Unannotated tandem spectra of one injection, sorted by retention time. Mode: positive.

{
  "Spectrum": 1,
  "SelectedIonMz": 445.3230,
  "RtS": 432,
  "masses": [77.0420,81.0705,91.0579,93.0733,94.0784,95.0893,105.0725,107.0915,119.0905,129.0729,131.0908,133.1082,141.0770,143.0894,145.1062,153.0721,155.0894,157.1036,159.1204,169.1064,170.1131,171.1253,183.1208,185.1354,195.1183,197.1373,211.1531,212.1500],
  "heights": [17,18,64,46,16,36,50,51,30,43,26,23,16,32,100,27,39,21,52,37,23,33,16,17,29,29,26,16]
}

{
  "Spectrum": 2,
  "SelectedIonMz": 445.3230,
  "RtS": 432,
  "masses": [81.0733,91.0580,93.0730,95.0903,105.0735,117.0730,119.0897,120.0921,121.1066,129.0743,131.0904,133.1078,141.0766,143.0921,145.1053,147.1223,155.0921,157.1063,169.1066,181.1093,185.1394,195.1250,207.1213,209.1357,211.1578,223.1546,235.1497,318.2308],
  "heights": [21,61,100,34,83,45,39,22,24,62,51,47,24,46,69,23,34,28,21,21,39,37,56,27,28,31,42,25]
}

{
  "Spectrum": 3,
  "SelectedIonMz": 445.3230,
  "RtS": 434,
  "masses": [79.0570,91.0594,93.0731,95.0921,105.0740,117.0732,119.0894,129.0782,131.0880,133.1061,142.0814,143.0879,145.1072,146.1078,147.1212,157.1069,159.1214,169.1047,170.1078,171.1254,183.1229,185.1370,195.1228,197.1382,207.1226,235.1552,249.1666,289.1992],
  "heights": [23,54,69,33,97,33,51,27,71,22,30,81,100,24,34,42,37,47,29,28,68,28,25,48,23,30,26,33]
}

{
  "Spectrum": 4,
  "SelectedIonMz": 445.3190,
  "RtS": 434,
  "masses": [79.0580,91.0588,93.0731,95.0890,105.0751,107.0902,117.0742,119.0896,129.0759,131.0875,133.1030,142.0794,143.0920,145.1049,146.1102,157.1045,159.1232,165.0774,169.1070,171.1190,173.1393,181.1053,183.1263,185.1383,195.1238,197.1352,211.1585,221.1389],
  "heights": [32,100,62,30,57,62,36,58,34,68,65,50,50,83,26,35,39,34,70,26,39,28,32,34,77,34,43,26]
}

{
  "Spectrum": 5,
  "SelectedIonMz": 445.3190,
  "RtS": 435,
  "masses": [81.0724,91.0577,93.0748,95.0899,105.0724,107.0906,117.0739,119.0911,129.0727,131.0905,133.1070,142.0810,143.0867,144.0971,145.1048,147.1202,157.1073,159.1227,169.1053,171.1251,185.1344,195.1210,198.1436,209.1398,223.1551,237.1691,239.1784,445.3177],
  "heights": [23,60,56,52,100,47,41,37,70,42,44,39,41,31,72,34,39,46,29,32,26,46,23,26,23,34,29,39]
}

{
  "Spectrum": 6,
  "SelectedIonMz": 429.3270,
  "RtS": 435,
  "masses": [67.0572,73.0327,105.0761,123.1107,138.9947,165.0746,165.1378,170.1570,214.1157,262.1436,273.1723,311.3008,338.0851,348.8387,423.7700,429.3298],
  "heights": [21,9,3,3,14,3,4,5,3,9,3,4,4,3,3,100]
}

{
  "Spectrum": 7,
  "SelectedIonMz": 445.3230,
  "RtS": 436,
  "masses": [79.0588,81.0753,91.0596,93.0743,95.0895,105.0730,107.0904,109.1011,117.0735,119.0927,129.0704,131.0906,133.1049,141.0727,143.0897,145.1043,155.0895,157.1055,159.1285,163.0748,169.1089,183.1232,185.1400,192.0976,193.1090,195.1240,197.1420,445.3231],
  "heights": [27,33,58,42,31,72,23,24,30,38,23,48,33,23,57,100,27,51,24,37,39,34,29,23,24,40,25,30]
}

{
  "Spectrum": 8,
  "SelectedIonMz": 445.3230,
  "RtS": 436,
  "masses": [91.0578,93.0744,95.0873,105.0744,107.0903,117.0732,119.0905,121.0687,128.0669,129.0764,131.0885,133.1090,141.0713,142.0838,143.0907,145.1054,147.1216,157.1002,159.1219,169.1113,171.1229,183.1230,185.1352,195.1242,197.1359,209.1382,211.1537,221.1390],
  "heights": [100,72,28,79,31,36,60,31,26,27,36,32,38,34,57,72,45,37,38,26,27,59,57,25,30,40,29,26]
}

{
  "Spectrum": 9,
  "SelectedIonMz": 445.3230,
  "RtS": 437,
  "masses": [79.0589,91.0566,93.0748,95.0888,105.0740,107.0889,117.0688,119.0912,131.0904,132.0946,133.1032,143.0900,145.1057,155.0894,156.0970,157.1055,159.1234,167.0921,169.1060,171.1237,183.1272,185.1389,195.1234,196.1285,207.1251,209.1385,231.1313,235.1607],
  "heights": [29,85,68,23,69,60,25,86,100,25,39,48,91,50,23,48,34,23,67,63,35,29,54,43,36,44,25,31]
}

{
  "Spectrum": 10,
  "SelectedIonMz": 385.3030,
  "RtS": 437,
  "masses": [108.0952,125.0632,125.1080,128.0733,145.0757,169.9098,173.1400,173.1562,185.1399,191.0113,199.1004,241.1644,251.2588,258.9059,264.2821,276.9250,287.8653,288.8542,288.8785,341.2737,385.3000],
  "heights": [7,8,6,6,6,6,17,4,16,6,23,7,5,6,5,5,5,29,7,6,100]
}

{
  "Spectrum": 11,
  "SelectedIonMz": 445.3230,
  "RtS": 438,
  "masses": [91.0575,93.0743,95.0888,105.0759,107.0862,117.0766,119.0899,129.0767,130.0866,131.0920,133.1034,142.0815,143.0901,145.1063,155.0889,157.1040,161.1350,167.0914,169.1082,171.1219,180.0973,181.1086,183.1242,195.1239,197.1395,207.1268,209.1364,445.3167],
  "heights": [84,59,70,61,29,40,100,46,27,78,69,28,39,63,32,48,37,31,22,27,27,34,53,65,41,27,23,25]
}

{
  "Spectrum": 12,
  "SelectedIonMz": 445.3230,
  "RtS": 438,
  "masses": [79.0581,81.0759,91.0584,93.0732,95.0858,105.0743,107.0906,119.0850,121.1093,129.0744,131.0901,133.1085,141.0764,143.0901,145.1094,153.0670,155.0928,165.0795,171.1210,181.1049,183.1212,185.1398,195.1216,209.1349,221.1392,223.1543,235.1543,275.1888],
  "heights": [23,19,42,42,56,100,21,46,21,29,39,39,43,50,36,25,29,19,32,21,60,45,31,24,22,35,35,21]
}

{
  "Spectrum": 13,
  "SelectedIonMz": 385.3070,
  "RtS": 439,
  "masses": [84.0939,117.0751,119.0868,125.0966,131.0878,132.0975,137.1200,144.0994,159.1219,173.1365,185.1399,194.1220,198.9922,257.2839,270.8624,276.9252,285.8616,287.8630,305.8741,327.1964,338.3632,345.2660,385.3014],
  "heights": [7,12,22,6,14,6,5,8,17,17,6,6,5,6,7,12,6,6,6,6,5,6,100]
}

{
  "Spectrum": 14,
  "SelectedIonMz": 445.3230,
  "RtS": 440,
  "masses": [91.0568,93.0757,95.0900,105.0740,107.0891,117.0723,119.0933,128.0639,131.0904,133.1044,143.0918,145.1070,146.1103,147.1226,155.0915,157.1114,159.1228,161.1402,169.1074,171.1234,173.1352,181.1062,183.1195,206.1213,209.1378,223.1596,261.1658,275.1858],
  "heights": [48,22,28,100,30,23,55,22,60,34,32,59,26,27,42,21,51,37,33,34,27,36,53,23,33,22,33,29]
}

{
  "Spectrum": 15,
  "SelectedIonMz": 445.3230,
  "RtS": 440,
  "masses": [91.0579,93.0738,105.0735,107.0900,117.0732,119.0911,121.1051,129.0710,131.0892,133.1020,143.0906,145.1056,147.1219,155.0899,157.1072,159.1249,169.1048,171.1242,173.1352,178.0839,181.1043,183.1206,185.1369,195.1200,197.1399,209.1420,249.1723,250.1659],
  "heights": [86,99,66,45,56,97,23,23,85,45,100,85,25,59,76,31,71,39,31,29,29,68,32,42,55,24,24,27]
}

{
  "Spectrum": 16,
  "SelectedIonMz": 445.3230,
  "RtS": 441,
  "masses": [91.0578,93.0735,105.0731,107.0900,117.0735,119.0899,127.0548,129.0733,131.0909,133.1074,141.0708,143.0901,145.1049,155.0885,157.1037,159.1225,169.1080,171.1238,173.1385,181.1086,183.1220,184.1177,185.1366,195.1244,197.1400,199.1513,223.1541,233.1396],
  "heights": [28,40,100,32,25,78,32,44,51,32,27,60,59,28,52,25,36,25,27,27,43,33,33,42,29,26,26,32]
}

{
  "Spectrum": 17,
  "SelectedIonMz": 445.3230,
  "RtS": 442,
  "masses": [91.0590,93.0738,105.0739,107.0894,109.1048,117.0753,119.0899,128.0656,129.0757,131.0903,133.1052,141.0726,143.0909,145.1057,147.1230,155.0914,157.1069,159.1256,169.1061,181.1095,183.1245,185.1411,195.1234,197.1394,207.1195,211.1546,234.1418,445.3192],
  "heights": [70,68,89,46,26,42,51,35,26,46,36,30,51,100,32,44,43,39,37,40,86,46,56,51,39,35,29,32]
}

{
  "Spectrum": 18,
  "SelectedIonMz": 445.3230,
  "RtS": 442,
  "masses": [81.0734,91.0566,93.0743,94.0879,95.0902,105.0735,107.0895,119.0908,121.1029,129.0762,143.0923,145.1067,147.1227,156.1007,159.1199,167.0895,169.1053,171.1212,173.1328,181.1063,183.1266,186.1423,195.1215,197.1381,209.1385,211.1585,237.1706,251.1853],
  "heights": [31,82,68,27,44,82,59,74,77,40,36,100,42,32,40,27,76,62,27,42,64,29,60,39,66,48,32,35]
}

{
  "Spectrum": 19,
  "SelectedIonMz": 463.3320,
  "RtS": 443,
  "masses": [79.0617,91.0582,93.0736,95.0895,105.0743,109.1040,119.0895,121.1092,129.0731,131.0930,133.1042,143.0895,145.1062,147.1279,155.0930,159.1228,167.0835,171.1206,173.1462,181.1049,183.1180,185.1367,189.1696,199.1544,211.1499,218.1035,223.1538,289.1985],
  "heights": [27,72,34,45,79,23,61,24,49,85,29,91,100,25,62,30,47,29,31,22,24,31,31,30,53,22,33,30]
}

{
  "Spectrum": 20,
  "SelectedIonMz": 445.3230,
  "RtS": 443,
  "masses": [81.0734,91.0592,93.0732,95.0897,105.0730,117.0722,119.0892,128.0680,129.0710,131.0889,133.1064,143.0867,145.1086,147.1170,155.0907,157.1102,159.1228,169.1087,171.1203,181.1114,183.1257,185.1404,195.1161,197.1377,209.1385,221.1397,231.1191,261.1698],
  "heights": [31,69,55,40,100,38,56,25,39,53,29,32,91,43,42,38,43,31,48,25,35,35,44,51,50,36,27,25]
}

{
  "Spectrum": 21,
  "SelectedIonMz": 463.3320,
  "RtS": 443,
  "masses": [79.0574,81.0716,91.0586,93.0749,95.0908,105.0753,107.0905,117.0753,119.0850,121.1015,129.0726,131.0918,133.1039,141.0730,143.0904,145.1051,152.1580,155.0876,157.1043,159.1218,169.1099,171.1212,183.1225,187.1190,197.1402,206.1203,211.1517,251.1829],
  "heights": [24,19,64,40,60,66,27,28,45,28,24,23,35,22,70,100,17,19,23,27,52,43,68,18,37,22,22,18]
}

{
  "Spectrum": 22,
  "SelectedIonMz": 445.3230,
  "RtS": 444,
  "masses": [81.0749,91.0583,93.0765,95.0902,105.0737,107.0916,117.0750,119.0874,128.0661,129.0748,131.0896,135.1198,141.0753,143.0887,145.1048,147.1242,155.0890,157.1064,159.1247,161.1314,171.1273,181.1101,183.1223,185.1391,197.1334,211.1562,219.1315,221.1325],
  "heights": [30,59,24,42,100,42,45,36,27,34,51,24,26,45,52,35,26,31,23,33,28,29,26,34,29,26,22,34]
}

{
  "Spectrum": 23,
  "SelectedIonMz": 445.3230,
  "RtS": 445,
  "masses": [79.0583,91.0588,93.0740,95.0896,105.0734,107.0882,117.0751,119.0908,128.0651,129.0732,131.0883,133.1062,143.0890,145.1064,147.1218,155.0886,169.1091,171.1217,173.1398,185.1387,195.1237,197.1364,209.1376,211.1562,221.1380,223.1617,251.1889,277.2004],
  "heights": [29,97,36,59,92,70,45,57,28,34,48,40,69,100,40,52,56,38,39,32,41,64,32,25,38,26,27,29]
}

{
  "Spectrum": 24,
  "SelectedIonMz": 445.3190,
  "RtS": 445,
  "masses": [91.0576,93.0739,95.0901,105.0751,107.0889,115.0591,119.0930,121.1056,129.0730,131.0900,133.1040,143.0914,145.1045,147.1209,157.1050,159.1228,169.1093,171.1247,181.1130,183.1245,185.1395,187.1475,194.1081,195.1250,197.1383,209.1414,221.1356,223.1527],
  "heights": [61,66,29,100,27,28,62,24,26,47,46,25,57,24,32,37,46,36,26,63,35,28,35,27,36,33,22,33]
}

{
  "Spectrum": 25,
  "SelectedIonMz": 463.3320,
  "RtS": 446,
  "masses": [79.0577,91.0575,93.0738,95.0899,105.0744,107.0890,109.0741,109.1053,117.0725,119.0902,121.1049,131.0929,133.1055,135.1197,143.0928,145.1057,157.1007,161.1396,169.1043,171.1224,173.1390,183.1217,184.2266,185.1379,195.1241,197.1383,209.1417,225.1699],
  "heights": [25,58,63,22,100,56,36,27,53,51,22,56,39,28,52,90,53,22,34,39,28,71,26,31,30,31,24,26]
}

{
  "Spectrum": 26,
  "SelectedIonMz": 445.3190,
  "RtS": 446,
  "masses": [91.0592,93.0747,95.0886,105.0724,107.0871,117.0754,119.0904,129.0755,131.0888,133.1064,135.1239,142.0830,143.0900,145.1083,155.0869,157.1072,159.1223,169.1111,171.1217,181.1081,183.1223,195.1242,196.1375,197.1440,209.1359,221.1383,233.1384,249.1731],
  "heights": [59,87,42,99,33,44,50,26,39,45,26,28,100,52,43,36,29,26,39,33,85,56,24,28,25,30,25,26]
}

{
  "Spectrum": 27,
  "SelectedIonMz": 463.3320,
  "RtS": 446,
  "masses": [79.0582,91.0569,93.0738,95.0884,105.0735,107.0557,107.0881,115.0543,119.0896,128.0660,129.0717,131.0909,133.1060,143.0908,145.1059,147.1216,155.0959,157.1040,159.1229,169.1083,173.1424,183.1245,184.1225,185.1360,197.1403,199.1569,211.1550,237.1695],
  "heights": [32,83,100,62,68,35,52,44,69,31,56,75,79,66,75,46,53,45,75,53,40,36,39,72,58,38,33,31]
}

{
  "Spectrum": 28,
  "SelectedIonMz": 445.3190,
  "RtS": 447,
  "masses": [91.0559,93.0743,95.0891,105.0752,115.0600,117.0733,119.0911,129.0723,131.0891,143.0920,145.1084,156.1000,157.1051,159.1225,169.1073,179.0880,181.1056,183.1216,185.1363,186.1356,195.1236,197.1397,221.1380,222.1501,223.1518,233.1346,235.1531,239.1918],
  "heights": [72,46,79,100,32,69,59,42,85,66,88,28,49,52,51,38,56,42,40,51,54,46,28,29,29,28,33,31]
}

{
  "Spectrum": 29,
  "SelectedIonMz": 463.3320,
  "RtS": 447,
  "masses": [79.0590,81.0738,91.0568,93.0734,95.0907,104.0665,105.0736,107.0914,119.0903,125.0606,129.0725,131.0893,143.0914,145.1029,147.1241,157.1063,159.1188,173.1368,181.1091,183.1236,185.1398,195.1222,197.1408,209.1403,223.1529,261.1616,265.1998,278.2243],
  "heights": [35,34,92,79,68,36,100,28,44,30,39,75,72,97,29,56,51,34,40,70,43,28,50,71,35,39,34,26]
}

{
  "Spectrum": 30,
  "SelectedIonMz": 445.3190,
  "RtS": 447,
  "masses": [91.0578,93.0750,95.0912,105.0727,107.0913,109.1060,119.0878,128.0655,129.0718,131.0920,133.1035,141.0758,142.0839,143.0918,145.1060,155.0903,156.1003,157.1058,159.1227,169.1081,171.1242,173.1388,195.1258,197.1323,221.1411,223.1537,225.9622,261.1695],
  "heights": [79,45,31,100,37,43,82,36,29,46,54,30,52,48,78,34,31,37,29,31,28,29,40,31,33,26,62,27]
}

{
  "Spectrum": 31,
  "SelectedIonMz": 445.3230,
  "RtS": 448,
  "masses": [81.0740,91.0578,93.0751,105.0744,107.0889,119.0903,129.0740,131.0892,133.1026,143.0931,145.1083,147.1216,155.0884,157.1047,158.1069,166.0761,169.1047,181.1057,183.1237,185.1362,193.1038,197.1371,207.1211,209.1384,211.1591,217.1270,235.1507,249.1728],
  "heights": [29,94,61,100,36,98,51,83,85,59,67,35,50,63,30,34,45,43,63,28,28,41,33,34,31,44,32,31]
}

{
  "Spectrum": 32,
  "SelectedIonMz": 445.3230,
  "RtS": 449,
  "masses": [77.0430,81.0726,91.0583,93.0754,103.1043,105.0747,107.0892,119.0897,128.0678,129.0733,131.0892,133.1051,143.0896,145.1060,157.1087,158.1100,159.1179,181.1082,183.1228,185.1400,195.1236,197.1379,207.1276,209.1416,211.1517,221.1407,237.1738,269.1460],
  "heights": [28,31,52,57,22,100,53,40,28,22,56,43,51,76,67,30,35,35,45,34,22,27,28,44,32,22,44,32]
}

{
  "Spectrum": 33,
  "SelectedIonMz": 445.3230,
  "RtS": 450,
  "masses": [91.0591,93.0713,95.0899,105.0742,107.0901,109.1051,117.0752,119.0888,128.0662,129.0723,131.0890,142.0848,143.0910,145.1065,155.0914,157.1048,159.1225,167.0940,169.1091,171.1200,173.1370,183.1199,184.1232,185.1373,197.1326,199.1514,207.1204,235.1545],
  "heights": [37,27,18,100,27,21,47,44,20,24,46,24,54,60,30,37,18,21,31,54,19,68,28,27,27,24,27,19]
}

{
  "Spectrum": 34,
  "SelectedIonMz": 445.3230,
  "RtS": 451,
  "masses": [79.0601,91.0582,93.0715,95.0915,105.0744,117.0733,119.0895,129.0764,131.0914,133.1026,141.0733,143.0894,145.0978,145.1074,157.1056,159.1143,169.1040,171.1238,183.1220,185.1360,195.1217,197.1392,205.1080,207.1236,209.1371,236.1535,239.1858,275.1884],
  "heights": [25,81,63,31,100,39,64,25,37,35,34,65,23,86,69,33,47,51,43,23,35,33,27,23,28,30,48,27]
}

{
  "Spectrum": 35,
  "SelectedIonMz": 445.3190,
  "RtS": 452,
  "masses": [81.0718,91.0584,93.0732,105.0743,107.0892,115.0601,117.0720,119.0911,131.0885,133.1013,135.1226,143.0882,145.1056,147.1246,155.0893,157.1061,159.1233,169.1036,171.1225,173.1398,181.1066,183.1210,195.1194,196.1243,221.1361,235.1550,305.2370,325.1927],
  "heights": [29,90,63,59,63,31,44,68,53,32,30,60,100,39,40,71,54,53,31,41,46,61,36,31,28,29,36,27]
}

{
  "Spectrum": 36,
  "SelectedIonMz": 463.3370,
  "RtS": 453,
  "masses": [77.0421,79.0578,91.0584,93.0732,95.0906,105.0735,109.1066,117.0743,119.0906,121.0739,121.1066,133.1067,142.0813,143.0920,145.1047,147.1179,155.0899,157.1074,165.0918,167.0891,169.1102,171.1203,183.1201,185.1401,213.1737,221.1306,222.1421,417.2597],
  "heights": [32,27,100,99,29,93,36,29,68,29,50,31,27,67,71,45,85,37,24,37,45,28,26,54,33,28,24,24]
}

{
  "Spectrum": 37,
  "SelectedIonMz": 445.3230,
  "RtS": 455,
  "masses": [91.0576,93.0742,105.0748,117.0740,119.0904,121.1067,128.0681,129.0698,131.0891,133.1048,135.1245,143.0896,144.0865,145.1058,147.1190,155.0913,157.1077,159.1206,163.0812,182.1106,183.1217,185.1359,195.1244,197.1374,209.1394,211.1526,219.1172,225.1698],
  "heights": [40,53,80,31,41,26,22,53,49,61,27,48,21,100,25,37,35,39,37,22,49,44,38,29,24,32,45,22]
}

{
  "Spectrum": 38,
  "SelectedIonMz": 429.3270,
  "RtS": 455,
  "masses": [81.0709,85.1079,95.0860,105.0731,121.9811,135.1159,138.9917,146.1010,155.0936,167.0641,209.9169,217.1970,233.1319,243.1345,267.0016,299.1802,300.0514,300.0660,300.0772,311.8514,319.9998,325.3400,330.8136,343.0949,347.8287,348.8298,388.2475,429.3308],
  "heights": [4,2,2,9,3,2,4,6,5,10,2,2,2,2,2,3,3,4,2,3,2,3,2,2,3,2,2,100]
}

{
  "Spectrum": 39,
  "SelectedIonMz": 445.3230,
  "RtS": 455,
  "masses": [79.0586,91.0594,93.0735,95.0884,105.0736,107.0864,119.0897,129.0742,131.0921,133.1017,141.0735,143.0892,145.1051,155.0927,157.1024,159.1224,167.0887,169.1047,171.1181,181.1089,183.1216,185.1398,194.1125,195.1238,197.1414,199.1521,209.1415,235.1598],
  "heights": [33,75,67,24,100,49,38,34,45,44,31,43,93,40,79,31,25,44,39,48,34,47,27,25,43,27,32,29]
}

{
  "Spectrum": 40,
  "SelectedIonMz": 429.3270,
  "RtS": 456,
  "masses": [120.9820,131.0576,131.0889,136.1108,137.1462,147.1212,150.0308,153.0734,154.9892,159.1195,168.0976,188.9444,190.1043,191.1451,354.7766,422.1865,429.3249],
  "heights": [13,9,6,6,6,19,5,6,7,5,12,6,6,6,6,8,100]
}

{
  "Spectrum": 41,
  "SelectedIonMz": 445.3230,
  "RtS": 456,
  "masses": [91.0573,93.0741,105.0732,107.0892,117.0722,119.0897,121.1069,129.0741,131.0898,133.1050,143.0878,145.1068,155.0906,157.1049,159.1210,169.1078,171.1206,183.1240,185.1369,195.1250,197.1387,207.1194,209.1380,211.1558,221.1367,223.1544,259.1452,445.3187],
  "heights": [75,64,100,64,48,37,49,39,94,37,52,40,43,53,38,33,52,49,33,52,36,42,35,32,37,30,30,35]
}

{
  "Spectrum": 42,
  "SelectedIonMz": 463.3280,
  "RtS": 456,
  "masses": [91.0600,93.0753,94.0749,105.0744,107.0900,119.0906,129.0757,131.0904,133.1062,141.0745,142.0825,143.0891,145.1066,155.0886,156.0988,157.1071,159.1219,169.1024,181.1069,183.1223,185.1393,187.1572,195.1256,197.1378,199.1526,200.1257,223.1579,253.1879],
  "heights": [57,97,24,100,57,72,61,54,33,35,48,33,77,30,24,45,27,45,22,53,41,31,36,46,26,25,23,31]
}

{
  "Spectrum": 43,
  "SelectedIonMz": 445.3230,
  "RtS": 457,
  "masses": [91.0576,93.0732,95.0912,105.0743,107.0892,117.0720,119.0893,129.0742,131.0899,133.1038,141.0768,143.0904,145.1040,147.1186,155.0887,157.1028,167.0884,169.1053,170.1127,171.1219,173.1424,183.1217,195.1242,197.1406,199.1516,207.1247,209.1379,211.1545],
  "heights": [55,38,44,100,19,29,69,24,69,34,34,35,87,22,52,31,21,39,15,22,17,28,18,37,20,24,40,22]
}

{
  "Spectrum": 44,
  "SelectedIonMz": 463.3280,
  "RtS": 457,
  "masses": [91.0601,93.0748,95.0903,105.0726,107.0858,117.0734,119.0890,121.0664,131.0908,141.0718,143.0929,145.1072,155.0882,157.1095,159.1193,165.0756,171.1254,173.1340,181.1061,183.1204,185.1355,195.1240,197.1392,199.1529,209.1320,223.1528,234.1418,237.1157],
  "heights": [49,84,65,81,74,40,42,39,54,41,40,100,33,33,45,39,68,35,39,55,78,39,86,42,40,46,54,77]
}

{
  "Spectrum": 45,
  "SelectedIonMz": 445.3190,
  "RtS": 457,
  "masses": [79.0559,91.0589,93.0748,95.0887,105.0729,107.0892,117.0741,119.0884,129.0801,131.0913,133.1087,143.0901,145.1064,157.1027,159.1215,165.0763,169.1084,171.1228,181.1075,183.1221,184.8323,193.1098,195.1249,197.1377,209.1493,221.1381,223.1548,239.1861],
  "heights": [22,45,100,39,78,18,35,65,27,63,48,48,72,24,32,28,24,26,24,37,17,23,25,42,18,18,29,18]
}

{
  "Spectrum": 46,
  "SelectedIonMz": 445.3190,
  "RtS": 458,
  "masses": [91.0588,93.0756,95.0895,105.0744,107.0905,117.0742,119.0901,129.0773,131.0895,133.1063,142.0809,143.0939,145.1027,147.1228,155.0930,157.1059,159.1219,167.0912,169.1041,171.1213,181.1084,185.1412,195.1240,196.1249,197.1429,221.1373,223.1573,237.1685],
  "heights": [35,45,32,43,16,23,25,16,50,41,19,59,100,14,21,30,16,24,29,24,29,27,20,15,17,17,28,16]
}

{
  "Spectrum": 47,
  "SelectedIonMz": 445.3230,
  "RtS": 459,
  "masses": [81.0727,91.0549,93.0728,95.0923,105.0744,107.0897,117.0722,119.0918,131.0907,132.0900,133.1052,135.0809,143.0894,145.1055,147.1207,157.1043,159.1224,167.0972,169.1070,171.1247,181.1031,183.1213,195.1226,206.1189,219.1220,235.1474,237.1692,263.1892],
  "heights": [28,29,76,28,100,75,45,71,63,32,25,26,50,47,34,72,48,24,58,30,42,28,38,31,28,31,26,30]
}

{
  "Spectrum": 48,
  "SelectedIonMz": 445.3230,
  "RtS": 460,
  "masses": [79.0563,91.0586,93.0728,95.0874,105.0743,107.0888,117.0732,119.0895,129.0679,131.0901,141.0725,143.0903,145.1044,147.1227,155.0929,157.1079,159.1266,169.1089,170.1063,171.1231,183.1205,185.1416,197.1380,211.1548,223.1544,235.1521,263.1811,445.3272],
  "heights": [18,78,50,55,85,35,44,33,17,47,18,41,100,41,33,26,19,20,21,26,27,19,27,43,27,22,28,19]
}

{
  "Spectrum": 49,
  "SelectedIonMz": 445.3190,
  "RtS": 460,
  "masses": [77.0426,81.0740,91.0589,93.0728,95.0902,105.0742,119.0895,121.1035,131.0912,133.1079,141.0774,143.0879,145.1029,155.0913,157.1061,169.1086,171.1221,181.1079,182.1080,183.1238,185.1376,195.1247,209.1408,211.1529,221.1360,235.1544,261.1739,263.1908],
  "heights": [30,34,60,97,67,100,32,44,58,49,31,58,85,45,59,55,71,56,30,60,28,53,41,55,29,39,38,35]
}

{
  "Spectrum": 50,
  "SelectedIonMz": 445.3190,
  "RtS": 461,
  "masses": [79.0603,91.0581,93.0746,105.0745,107.0853,117.0730,119.0901,129.0747,131.0907,133.1062,142.0854,143.0886,145.1073,147.1218,155.0895,159.1253,170.1128,171.1225,181.1057,183.1247,185.1371,195.1218,197.1375,207.1223,209.1376,221.1299,225.1663,235.1540],
  "heights": [21,100,44,89,32,28,36,25,86,75,29,65,87,41,40,27,21,29,23,73,23,28,23,36,37,52,20,22]
}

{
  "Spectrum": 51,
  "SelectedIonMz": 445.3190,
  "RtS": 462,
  "masses": [91.0586,93.0753,95.0897,105.0739,107.0907,117.0756,119.0888,121.1030,129.0754,131.0906,133.1103,135.1210,142.0824,143.0899,145.1052,147.1209,155.0918,169.1069,171.1228,181.1055,183.1203,193.1043,195.1259,197.1434,221.1406,223.1535,247.1499,445.3139],
  "heights": [39,45,32,54,40,57,59,24,22,31,25,26,22,32,100,19,23,33,41,31,73,19,20,31,20,22,33,19]
}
